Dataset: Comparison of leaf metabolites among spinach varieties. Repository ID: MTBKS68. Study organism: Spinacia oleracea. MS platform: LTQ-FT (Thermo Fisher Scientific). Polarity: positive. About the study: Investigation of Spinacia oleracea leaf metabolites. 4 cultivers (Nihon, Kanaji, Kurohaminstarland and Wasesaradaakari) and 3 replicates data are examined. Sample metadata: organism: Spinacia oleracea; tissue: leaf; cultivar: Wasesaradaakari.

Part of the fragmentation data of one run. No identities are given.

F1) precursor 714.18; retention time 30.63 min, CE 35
(260.15 5.07)
(261.17 2.88)
(328.01 5.08)
(329.06 4.53)
(331.13 2.90)
(332.17 3.13)
(345.21 2.11)
(346.17 5.75)
(347.22 2.84)
(353.05 8.61)
(354.09 6.82)
(361.14 100.00)
(362.14 96.29)

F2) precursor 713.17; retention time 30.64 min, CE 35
(260.13 3.57)
(328.16 3.42)
(331.13 2.98)
(345.06 2.18)
(346.20 3.43)
(353.13 8.51)
(361.14 100.00)

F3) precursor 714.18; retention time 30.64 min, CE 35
(260.09 4.17)
(261.07 4.80)
(303.07 2.30)
(328.02 4.80)
(329.15 4.04)
(331.04 3.87)
(345.11 2.84)
(346.14 5.17)
(347.08 3.39)
(353.07 8.52)
(354.18 8.31)
(361.11 99.80)
(362.10 100.00)

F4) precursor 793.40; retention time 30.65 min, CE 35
(349.13 7.62)
(494.22 10.90)
(496.56 14.05)
(501.14 9.66)
(530.85 8.39)
(553.80 49.83)
(560.39 20.03)
(592.07 13.29)
(617.29 4.60)
(627.39 7.07)
(631.37 23.10)
(662.84 9.23)
(664.09 8.80)
(671.66 11.11)
(734.35 9.71)
(769.97 17.98)
(773.00 100.00)
(775.32 18.95)

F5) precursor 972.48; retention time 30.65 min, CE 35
(341.54 22.68)
(372.11 15.78)
(393.56 19.54)
(438.58 4.97)
(439.40 100.00)
(490.45 17.82)
(572.21 21.73)
(775.05 28.66)
(778.19 3.05)
(799.15 15.97)

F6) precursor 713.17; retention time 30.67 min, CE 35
(260.15 4.06)
(328.03 4.00)
(331.06 3.20)
(345.16 3.36)
(346.18 3.01)
(353.09 8.35)
(361.10 100.00)

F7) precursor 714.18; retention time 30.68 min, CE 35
(260.12 4.71)
(261.20 3.00)
(328.00 4.12)
(329.09 4.64)
(331.03 3.11)
(332.21 2.42)
(344.99 2.24)
(346.14 5.95)
(347.09 3.10)
(353.01 9.02)
(354.09 7.17)
(361.10 92.24)
(362.11 100.00)

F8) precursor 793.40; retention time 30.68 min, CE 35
(396.22 22.33)
(438.77 56.35)
(439.41 48.12)
(570.47 65.92)
(573.59 96.97)
(621.33 51.22)
(646.62 100.00)
(663.10 35.18)
(698.03 78.42)
(718.68 94.97)
(747.15 66.94)
(775.45 78.71)
(777.78 63.92)

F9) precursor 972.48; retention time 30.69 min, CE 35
(393.35 24.67)
(421.69 3.65)
(439.37 100.00)
(633.55 35.16)
(690.10 13.31)
(723.12 14.79)
(751.60 47.14)
(810.42 18.33)
(882.56 17.04)
(920.31 17.94)

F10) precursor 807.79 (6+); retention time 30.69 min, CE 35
(602.85 6.82)
(685.35 12.88)
(732.90 6.51)
(741.76 15.28)
(742.41 9.52)
(759.89 81.93)
(767.30 10.85)
(790.58 7.58)
(840.70 18.75)
(842.72 6.95)
(846.83 16.78)
(847.71 9.33)
(900.23 16.08)
(903.60 22.60)
(918.90 29.83)
(919.52 14.61)
(1012.91 100.00)
(1120.52 19.17)

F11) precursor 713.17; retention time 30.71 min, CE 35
(260.10 5.11)
(328.06 3.76)
(331.09 3.38)
(345.08 2.79)
(346.15 3.52)
(353.05 7.21)
(361.14 100.00)

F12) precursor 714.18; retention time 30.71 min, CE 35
(260.11 4.40)
(261.09 3.36)
(328.13 4.16)
(329.18 3.42)
(331.16 2.95)
(332.18 2.93)
(345.09 2.53)
(346.09 5.74)
(347.12 4.43)
(353.12 9.17)
(354.13 6.00)
(361.11 95.26)
(362.14 100.00)

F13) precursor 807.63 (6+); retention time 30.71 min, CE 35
(602.71 11.11)
(685.54 21.15)
(732.89 12.19)
(741.88 40.11)
(759.89 93.70)
(767.23 8.46)
(838.17 8.25)
(840.57 22.53)
(842.54 10.42)
(846.84 17.14)
(847.51 12.67)
(868.77 8.33)
(900.03 18.79)
(903.40 24.55)
(918.79 25.29)
(919.43 23.41)
(1012.85 100.00)
(1120.57 24.08)

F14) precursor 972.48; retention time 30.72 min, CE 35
(287.46 11.47)
(439.32 100.00)
(447.39 4.50)
(610.65 7.14)
(742.24 16.60)
(750.38 14.60)
(753.95 29.13)
(792.61 6.44)
(830.46 23.16)
(946.41 11.36)
(955.34 7.94)
(961.73 29.42)

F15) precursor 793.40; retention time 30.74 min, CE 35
(283.47 11.41)
(443.48 17.61)
(455.13 19.18)
(503.32 37.62)
(504.98 31.64)
(520.13 22.13)
(573.41 22.64)
(617.10 12.61)
(630.98 66.80)
(652.49 41.11)
(699.56 21.37)
(728.96 100.00)
(733.13 11.57)
(749.22 31.15)
(757.04 62.16)
(760.56 29.54)
(763.90 94.38)
(774.36 23.19)

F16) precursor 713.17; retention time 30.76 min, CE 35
(260.19 4.12)
(328.23 4.99)
(331.04 3.25)
(345.08 2.92)
(346.11 3.25)
(353.02 8.15)
(361.10 100.00)

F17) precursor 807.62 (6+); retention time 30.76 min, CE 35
(602.77 8.54)
(642.44 6.44)
(676.51 11.74)
(685.50 14.78)
(696.41 6.21)
(733.05 7.70)
(741.91 26.03)
(759.85 74.37)
(767.21 15.08)
(840.65 15.87)
(846.72 15.78)
(847.60 10.51)
(868.95 7.47)
(900.08 15.09)
(903.69 25.10)
(919.00 53.56)
(1012.79 100.00)
(1120.68 30.54)

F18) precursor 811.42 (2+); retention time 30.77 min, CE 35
(666.14 12.20)
(666.82 5.34)
(679.90 18.75)
(680.52 41.87)
(722.70 9.98)
(723.54 4.13)
(727.92 5.35)
(736.31 14.82)
(737.08 100.00)
(788.57 21.41)
(793.28 5.08)
(793.95 9.75)
(1066.49 7.57)
(1164.45 6.88)
(1165.45 17.61)
(1166.51 5.63)
(1222.62 6.13)
(1223.57 3.77)

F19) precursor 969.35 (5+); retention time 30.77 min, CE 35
(405.27 3.17)
(572.43 2.80)
(605.41 4.48)
(667.60 3.17)
(732.86 11.21)
(741.91 10.76)
(770.16 2.87)
(846.94 3.50)
(947.35 3.63)
(951.17 4.07)
(1114.92 6.38)
(1120.45 100.00)
(1121.28 13.05)
(1122.74 2.76)
(1252.53 3.71)
(1257.39 3.72)
(1285.98 7.72)
(1378.84 7.36)

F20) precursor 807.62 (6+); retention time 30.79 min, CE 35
(602.71 5.92)
(685.44 20.59)
(732.93 7.35)
(741.89 21.40)
(759.80 79.88)
(760.69 6.79)
(767.18 12.37)
(788.13 6.32)
(840.52 19.10)
(847.06 30.47)
(868.73 7.20)
(900.15 17.57)
(903.38 16.86)
(919.08 40.70)
(987.56 7.86)
(1012.82 100.00)
(1050.53 5.93)
(1120.84 13.26)

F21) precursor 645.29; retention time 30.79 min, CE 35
(448.23 4.54)
(460.21 2.44)
(490.17 6.32)
(492.28 2.15)
(522.19 7.82)
(595.22 4.00)
(613.11 100.00)

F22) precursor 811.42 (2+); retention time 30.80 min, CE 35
(666.19 13.59)
(680.16 58.64)
(680.94 13.23)
(722.72 16.50)
(723.40 4.00)
(727.91 6.82)
(736.72 100.00)
(737.43 25.07)
(788.28 18.80)
(789.04 4.93)
(793.69 9.95)
(1065.48 5.29)
(1066.49 4.87)
(1164.50 10.82)
(1165.47 15.73)
(1166.53 5.11)
(1221.61 5.28)
(1222.60 7.17)

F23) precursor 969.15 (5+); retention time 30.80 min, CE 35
(619.72 3.74)
(662.94 3.75)
(727.87 5.35)
(741.94 10.44)
(807.08 6.35)
(869.06 5.31)
(955.11 7.34)
(1012.63 12.41)
(1013.29 3.71)
(1076.62 3.57)
(1120.49 100.00)
(1121.33 4.67)
(1158.16 8.61)
(1253.42 4.31)
(1281.95 3.43)
(1391.53 5.34)
(1482.91 3.68)
(1737.04 3.52)

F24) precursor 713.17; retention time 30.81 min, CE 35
(260.08 4.47)
(328.04 5.22)
(331.12 3.12)
(346.13 2.54)
(353.14 9.01)
(361.09 100.00)

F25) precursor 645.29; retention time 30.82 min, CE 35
(448.28 4.09)
(490.14 6.48)
(522.15 7.93)
(595.15 4.11)
(613.14 100.00)

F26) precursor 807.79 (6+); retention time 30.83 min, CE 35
(629.00 7.87)
(685.50 15.42)
(733.08 6.30)
(741.96 28.10)
(759.96 75.98)
(767.29 14.12)
(838.06 7.35)
(840.72 24.74)
(842.69 6.20)
(846.98 21.34)
(900.18 7.40)
(903.35 15.16)
(904.01 8.94)
(919.21 48.71)
(987.68 8.19)
(1012.92 100.00)
(1050.55 7.88)
(1120.67 19.37)

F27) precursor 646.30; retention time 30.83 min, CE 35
(449.15 3.32)
(491.13 4.74)
(522.24 2.35)
(523.12 6.29)
(596.12 4.81)
(614.15 100.00)

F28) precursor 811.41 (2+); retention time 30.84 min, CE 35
(666.22 14.03)
(680.25 42.80)
(680.98 10.73)
(722.90 13.61)
(727.73 3.41)
(728.54 3.17)
(736.87 100.00)
(737.97 3.24)
(788.50 20.04)
(793.56 8.68)
(801.83 3.32)
(995.44 2.92)
(1066.49 5.70)
(1164.50 7.20)
(1165.51 17.77)
(1166.64 5.01)
(1221.59 3.27)
(1222.59 7.07)

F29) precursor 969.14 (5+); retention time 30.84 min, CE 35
(556.09 4.97)
(620.82 3.93)
(676.42 17.69)
(685.24 3.92)
(685.89 5.67)
(732.98 5.83)
(734.00 3.90)
(741.91 16.65)
(840.79 8.15)
(869.22 4.89)
(1053.37 4.82)
(1071.89 3.78)
(1120.59 100.00)
(1121.28 34.42)
(1122.74 9.04)
(1158.42 8.06)
(1196.20 7.56)
(1482.96 4.02)

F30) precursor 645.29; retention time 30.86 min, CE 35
(448.17 3.86)
(460.20 2.87)
(476.23 2.16)
(477.13 2.19)
(490.18 6.00)
(492.23 2.40)
(522.08 7.57)
(595.26 5.02)
(613.17 100.00)

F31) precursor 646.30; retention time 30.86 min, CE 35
(449.15 3.09)
(491.10 4.18)
(523.08 6.15)
(596.26 3.51)
(614.15 100.00)

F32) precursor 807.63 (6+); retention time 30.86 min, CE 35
(602.73 6.03)
(685.50 10.79)
(732.99 6.07)
(741.74 13.85)
(742.38 8.25)
(759.98 72.90)
(767.14 12.85)
(838.22 8.03)
(840.65 19.49)
(846.86 16.98)
(847.48 8.40)
(868.96 6.14)
(900.17 6.73)
(903.52 25.83)
(919.15 30.32)
(987.72 6.52)
(1012.95 100.00)
(1120.69 19.04)

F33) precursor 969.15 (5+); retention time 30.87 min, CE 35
(676.62 7.18)
(677.26 4.14)
(685.17 26.10)
(728.29 2.73)
(733.73 7.62)
(741.82 27.83)
(836.21 7.83)
(929.88 4.36)
(1013.06 10.47)
(1088.14 5.11)
(1120.65 100.00)
(1121.38 17.19)
(1122.26 5.72)
(1158.06 10.68)
(1158.75 7.86)
(1161.30 3.78)
(1196.33 8.44)
(1378.32 3.58)

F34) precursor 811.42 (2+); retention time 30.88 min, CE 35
(666.15 17.21)
(680.21 67.04)
(680.97 18.77)
(722.98 17.04)
(728.39 4.90)
(736.78 100.00)
(737.47 36.52)
(788.32 22.73)
(789.14 4.98)
(793.59 6.69)
(794.31 5.84)
(995.36 5.80)
(1065.37 7.32)
(1066.45 8.37)
(1164.66 11.00)
(1165.62 19.35)
(1166.56 5.75)
(1222.50 8.87)

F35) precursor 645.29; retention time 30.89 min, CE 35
(448.24 3.81)
(460.22 2.45)
(490.21 6.07)
(522.12 8.22)
(595.19 4.52)
(613.15 100.00)

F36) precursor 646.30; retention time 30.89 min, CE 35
(449.24 2.94)
(491.22 5.32)
(493.31 2.14)
(522.39 2.75)
(523.18 5.09)
(596.21 4.07)
(614.11 100.00)

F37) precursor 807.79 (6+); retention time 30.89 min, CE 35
(685.46 14.90)
(733.19 12.14)
(741.71 17.42)
(742.60 15.48)
(760.02 99.90)
(767.50 11.72)
(840.85 23.45)
(847.05 15.25)
(848.00 10.30)
(900.09 15.39)
(903.34 18.29)
(904.12 17.65)
(919.06 36.82)
(919.71 21.81)
(987.65 9.08)
(1012.49 12.88)
(1013.11 100.00)
(1120.85 21.14)

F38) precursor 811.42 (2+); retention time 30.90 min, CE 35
(666.21 14.49)
(680.19 50.39)
(680.95 11.59)
(722.76 11.18)
(723.41 4.35)
(728.09 4.89)
(736.73 100.00)
(737.44 25.73)
(788.24 14.81)
(788.98 4.38)
(793.29 4.96)
(1065.47 5.16)
(1066.46 8.53)
(1164.48 10.97)
(1165.52 18.66)
(1166.54 4.37)
(1221.62 4.57)
(1222.60 6.76)

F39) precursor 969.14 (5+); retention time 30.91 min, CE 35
(585.49 16.46)
(676.28 14.66)
(685.23 13.38)
(706.66 9.71)
(724.02 13.56)
(741.56 7.86)
(742.34 11.32)
(872.18 12.18)
(893.81 11.15)
(897.97 17.10)
(906.71 7.09)
(1051.22 11.63)
(1114.79 8.68)
(1120.48 100.00)
(1121.44 18.92)
(1123.42 6.40)
(1158.09 8.70)
(1196.11 13.20)

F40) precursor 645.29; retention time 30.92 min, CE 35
(448.24 4.05)
(460.22 2.62)
(490.23 5.56)
(492.15 2.60)
(522.16 6.89)
(595.23 4.68)
(613.14 100.00)

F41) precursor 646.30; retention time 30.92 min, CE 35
(449.19 3.32)
(491.18 4.64)
(523.13 5.51)
(596.26 3.77)
(614.15 100.00)

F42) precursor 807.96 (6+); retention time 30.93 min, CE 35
(602.72 10.19)
(685.33 10.37)
(732.97 10.39)
(741.98 27.98)
(759.95 67.87)
(767.13 11.32)
(790.53 8.55)
(840.17 8.34)
(840.79 16.87)
(846.79 14.01)
(900.44 8.72)
(903.38 18.73)
(904.02 9.05)
(918.99 40.94)
(963.46 8.81)
(1012.77 100.00)
(1050.46 7.66)
(1120.50 13.99)

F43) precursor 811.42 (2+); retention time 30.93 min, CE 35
(666.20 10.38)
(666.89 7.46)
(680.21 54.88)
(680.93 10.85)
(722.78 15.95)
(728.13 4.28)
(736.78 100.00)
(737.46 30.62)
(788.29 15.26)
(788.98 6.92)
(793.54 9.54)
(995.36 3.95)
(1066.39 6.98)
(1067.42 4.26)
(1164.47 8.39)
(1165.53 19.93)
(1166.57 5.64)
(1222.57 8.21)

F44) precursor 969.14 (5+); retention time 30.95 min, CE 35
(607.65 2.90)
(650.37 3.85)
(671.39 6.73)
(676.28 5.37)
(685.28 3.86)
(724.35 3.88)
(733.06 5.17)
(741.73 10.74)
(742.54 5.56)
(743.26 4.20)
(820.61 3.00)
(840.72 10.89)
(1099.55 4.59)
(1115.44 3.23)
(1120.70 100.00)
(1122.26 7.07)
(1158.53 17.41)
(1196.29 3.40)

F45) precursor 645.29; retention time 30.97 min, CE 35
(448.17 4.04)
(460.26 2.28)
(490.08 6.54)
(492.26 3.61)
(522.17 7.34)
(595.20 4.60)
(613.12 100.00)

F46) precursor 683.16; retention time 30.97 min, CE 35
(260.11 2.67)
(281.17 2.35)
(298.08 4.18)
(315.09 7.18)
(316.13 4.64)
(331.10 100.00)
(353.05 3.82)

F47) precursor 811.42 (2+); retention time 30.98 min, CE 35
(666.18 12.07)
(679.99 21.51)
(680.60 51.17)
(722.77 14.47)
(723.47 6.37)
(728.13 6.26)
(736.77 100.00)
(737.42 25.95)
(788.49 20.97)
(793.67 10.86)
(995.37 4.48)
(1065.52 4.51)
(1066.51 7.86)
(1164.57 9.36)
(1165.54 19.35)
(1166.66 4.09)
(1221.65 4.71)
(1222.54 8.87)

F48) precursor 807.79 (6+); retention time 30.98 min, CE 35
(676.49 7.15)
(685.42 23.18)
(733.04 14.07)
(741.91 28.76)
(759.84 89.55)
(767.22 16.66)
(840.75 34.57)
(842.55 8.79)
(847.02 30.71)
(868.71 6.95)
(897.27 7.47)
(900.13 14.95)
(903.53 36.67)
(919.09 54.15)
(956.71 12.22)
(1012.38 14.83)
(1012.99 100.00)
(1120.59 27.00)

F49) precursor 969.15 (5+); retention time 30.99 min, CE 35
(541.51 2.76)
(629.01 3.07)
(676.77 6.59)
(685.48 7.62)
(733.34 3.59)
(742.42 24.38)
(853.47 3.34)
(1012.77 2.70)
(1013.47 4.90)
(1120.82 100.00)
(1121.60 29.15)
(1122.77 3.63)
(1159.06 11.36)
(1161.55 6.20)
(1196.30 4.67)
(1234.57 3.16)
(1257.43 4.38)
(1519.57 3.34)

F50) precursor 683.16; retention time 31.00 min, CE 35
(260.24 2.66)
(281.22 2.09)
(298.05 5.06)
(315.10 6.04)
(316.11 5.03)
(331.08 100.00)
(353.10 4.69)

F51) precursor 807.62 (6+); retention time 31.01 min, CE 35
(602.88 10.47)
(685.48 23.56)
(696.52 11.20)
(741.95 31.08)
(759.89 100.00)
(767.22 16.80)
(790.61 13.12)
(840.65 27.91)
(842.60 9.72)
(847.06 36.77)
(869.02 8.88)
(900.00 15.80)
(903.52 33.62)
(919.21 61.18)
(987.59 10.45)
(1012.66 81.01)
(1013.31 47.58)
(1120.66 22.84)

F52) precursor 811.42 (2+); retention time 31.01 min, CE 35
(666.24 15.41)
(680.21 60.01)
(681.00 15.01)
(722.72 13.60)
(723.42 4.78)
(728.00 8.36)
(736.76 100.00)
(737.47 28.52)
(788.31 17.07)
(789.03 6.45)
(793.15 4.64)
(793.77 4.86)
(1066.46 6.80)
(1164.46 10.17)
(1165.49 21.92)
(1166.61 6.06)
(1221.54 3.77)
(1222.52 7.18)

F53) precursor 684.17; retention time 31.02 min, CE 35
(260.18 4.39)
(261.19 3.45)
(271.20 2.22)
(273.08 2.25)
(281.12 2.26)
(298.08 7.09)
(299.10 5.82)
(315.06 7.50)
(316.10 9.88)
(317.16 4.76)
(331.13 99.56)
(332.12 100.00)
(353.03 4.57)
(354.13 3.79)

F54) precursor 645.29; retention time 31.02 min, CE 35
(448.19 3.55)
(480.26 2.11)
(490.13 5.74)
(492.10 10.69)
(522.11 7.54)
(595.23 4.91)
(613.18 100.00)
(627.23 2.66)

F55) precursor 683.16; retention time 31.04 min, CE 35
(260.15 3.77)
(281.09 2.33)
(298.15 5.46)
(315.09 7.15)
(316.13 4.63)
(331.13 100.00)
(352.97 4.22)

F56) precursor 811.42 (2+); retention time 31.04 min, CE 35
(666.21 16.32)
(666.88 3.98)
(680.22 56.98)
(681.01 15.30)
(722.75 13.01)
(723.46 4.81)
(736.77 100.00)
(737.38 23.66)
(738.02 4.25)
(788.51 25.73)
(793.30 6.42)
(793.95 8.88)
(1065.41 3.84)
(1066.36 9.29)
(1164.51 8.04)
(1165.54 17.82)
(1166.54 7.20)
(1222.55 7.49)

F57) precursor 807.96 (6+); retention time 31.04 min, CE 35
(602.54 8.94)
(676.44 6.62)
(685.44 17.19)
(741.95 31.01)
(759.81 54.30)
(767.23 6.85)
(788.07 8.05)
(837.98 5.80)
(840.63 21.24)
(846.92 14.99)
(869.00 7.87)
(899.92 12.13)
(903.63 15.09)
(919.06 50.10)
(962.99 6.00)
(987.61 5.70)
(1012.74 100.00)
(1120.60 19.80)

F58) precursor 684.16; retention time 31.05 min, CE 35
(260.19 3.34)
(261.23 3.44)
(273.10 2.15)
(281.10 2.27)
(282.17 2.16)
(298.07 6.20)
(299.14 7.01)
(315.08 7.14)
(316.11 10.94)
(317.10 4.55)
(331.13 100.00)
(332.14 95.07)
(352.96 3.42)
(354.11 2.75)

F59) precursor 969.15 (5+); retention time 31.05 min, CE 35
(519.59 4.38)
(630.86 10.86)
(685.40 8.98)
(732.89 15.59)
(733.85 15.86)
(735.75 12.82)
(879.64 15.39)
(1012.64 26.00)
(1071.48 6.45)
(1120.33 100.00)
(1121.06 17.30)
(1122.97 6.26)
(1123.94 24.22)
(1158.08 25.24)
(1171.99 15.45)
(1196.27 6.02)
(1570.86 9.53)
(1575.82 8.52)

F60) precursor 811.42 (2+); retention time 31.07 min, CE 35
(665.81 3.54)
(666.56 14.83)
(680.21 44.43)
(680.96 13.87)
(722.92 17.46)
(728.42 4.43)
(736.76 100.00)
(737.45 29.76)
(788.47 20.89)
(793.58 11.80)
(995.40 3.77)
(1065.38 4.61)
(1066.39 7.48)
(1164.49 8.20)
(1165.52 18.91)
(1166.64 5.47)
(1221.57 4.57)
(1222.48 8.39)

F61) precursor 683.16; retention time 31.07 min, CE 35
(260.10 2.62)
(281.10 2.27)
(297.86 5.94)
(315.07 7.35)
(316.17 5.11)
(331.06 100.00)
(353.09 4.39)

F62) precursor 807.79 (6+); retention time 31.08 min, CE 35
(602.62 7.90)
(676.63 6.42)
(685.34 14.92)
(696.44 7.37)
(733.53 12.10)
(741.90 31.49)
(759.91 74.46)
(767.14 8.50)
(838.02 8.14)
(840.73 17.14)
(846.99 28.22)
(900.05 19.36)
(903.50 21.81)
(918.71 18.88)
(919.42 34.67)
(1012.80 100.00)
(1013.56 18.48)
(1120.35 14.55)

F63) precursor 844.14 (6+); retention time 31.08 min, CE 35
(676.49 9.87)
(677.41 10.91)
(685.31 18.09)
(715.20 10.94)
(732.97 13.88)
(741.97 65.67)
(814.32 66.65)
(895.00 38.26)
(895.66 50.44)
(903.56 13.02)
(910.84 9.78)
(923.59 24.08)
(951.41 11.96)
(991.76 43.85)
(1072.52 12.19)
(1085.57 100.00)
(1086.38 11.03)
(1123.12 9.82)

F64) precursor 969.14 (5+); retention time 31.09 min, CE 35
(481.36 5.75)
(522.80 12.04)
(571.27 10.96)
(741.74 17.58)
(757.65 8.98)
(904.33 7.29)
(936.57 12.16)
(1012.52 17.33)
(1088.93 11.07)
(1109.68 10.47)
(1120.56 100.00)
(1143.62 6.27)
(1178.22 11.58)
(1195.81 7.73)
(1207.80 6.29)
(1257.55 6.22)
(1369.79 8.68)
(1482.42 6.38)

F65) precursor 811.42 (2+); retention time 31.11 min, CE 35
(665.72 4.52)
(666.49 19.19)
(680.20 50.20)
(681.00 17.44)
(722.97 17.65)
(728.55 3.72)
(736.76 100.00)
(737.51 40.94)
(788.50 22.22)
(793.63 9.78)
(794.41 4.26)
(1065.47 5.35)
(1066.50 10.05)
(1164.50 9.58)
(1165.49 26.12)
(1166.49 7.14)
(1221.58 5.53)
(1222.55 9.78)

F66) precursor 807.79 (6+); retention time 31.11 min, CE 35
(602.63 12.26)
(685.21 10.30)
(686.05 9.14)
(742.04 24.00)
(759.83 93.65)
(767.30 12.59)
(840.40 11.13)
(841.09 8.28)
(842.45 9.39)
(846.87 22.62)
(900.29 12.38)
(903.35 19.48)
(904.00 11.67)
(919.04 48.17)
(1012.71 100.00)
(1013.41 17.09)
(1120.48 29.49)
(1482.74 7.09)

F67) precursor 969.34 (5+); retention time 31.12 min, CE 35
(453.33 8.69)
(732.70 17.02)
(733.64 17.77)
(741.76 36.40)
(797.83 16.00)
(840.37 53.66)
(956.53 10.44)
(1120.41 100.00)
(1121.32 16.59)
(1124.34 12.52)
(1128.68 13.89)
(1144.79 9.42)
(1257.17 9.29)
(1483.87 11.76)
(1518.42 27.98)
(1574.84 14.81)
(1684.93 9.30)
(1686.01 10.05)

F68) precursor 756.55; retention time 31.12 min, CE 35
(472.11 90.72)
(478.28 29.35)
(495.92 13.31)
(496.57 49.41)
(500.27 100.00)
(566.45 21.25)
(573.48 40.14)
(584.98 25.68)
(601.85 27.76)
(623.82 97.95)
(638.14 16.81)
(652.14 83.79)
(712.13 68.07)
(720.59 40.65)
(724.22 65.04)
(727.54 25.95)
(734.36 28.91)
(739.21 16.22)

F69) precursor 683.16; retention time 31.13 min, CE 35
(260.21 2.66)
(298.05 5.43)
(315.11 6.50)
(316.08 4.83)
(331.10 100.00)
(353.08 3.41)
(361.12 2.29)

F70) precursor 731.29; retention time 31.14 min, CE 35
(576.13 12.05)
(595.20 2.48)
(608.12 20.53)
(613.23 6.62)
(645.22 2.18)
(655.12 8.52)
(681.27 4.64)
(699.21 100.00)

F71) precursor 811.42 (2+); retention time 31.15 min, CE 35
(665.78 5.53)
(666.43 11.24)
(680.15 61.91)
(680.90 16.27)
(723.06 14.49)
(736.38 34.74)
(737.02 100.00)
(788.20 18.77)
(788.84 9.53)
(793.56 11.97)
(995.53 4.20)
(1065.62 5.11)
(1066.52 7.23)
(1164.48 14.23)
(1165.54 18.55)
(1166.55 5.37)
(1221.53 4.24)
(1222.57 8.75)

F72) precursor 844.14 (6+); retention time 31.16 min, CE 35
(685.52 27.25)
(715.28 10.00)
(733.15 12.03)
(741.94 52.10)
(790.55 11.10)
(814.41 80.86)
(815.18 8.81)
(877.64 18.08)
(895.27 87.55)
(903.47 20.26)
(910.93 12.92)
(923.50 21.35)
(972.74 20.56)
(991.32 16.42)
(992.02 60.45)
(1085.62 100.00)
(1192.93 10.97)
(1193.65 16.80)

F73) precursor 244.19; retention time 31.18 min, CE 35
(226.20 100.00)

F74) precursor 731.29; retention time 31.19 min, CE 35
(576.14 9.95)
(595.19 2.18)
(608.12 15.93)
(613.16 4.22)
(655.11 5.87)
(681.22 4.85)
(699.16 100.00)
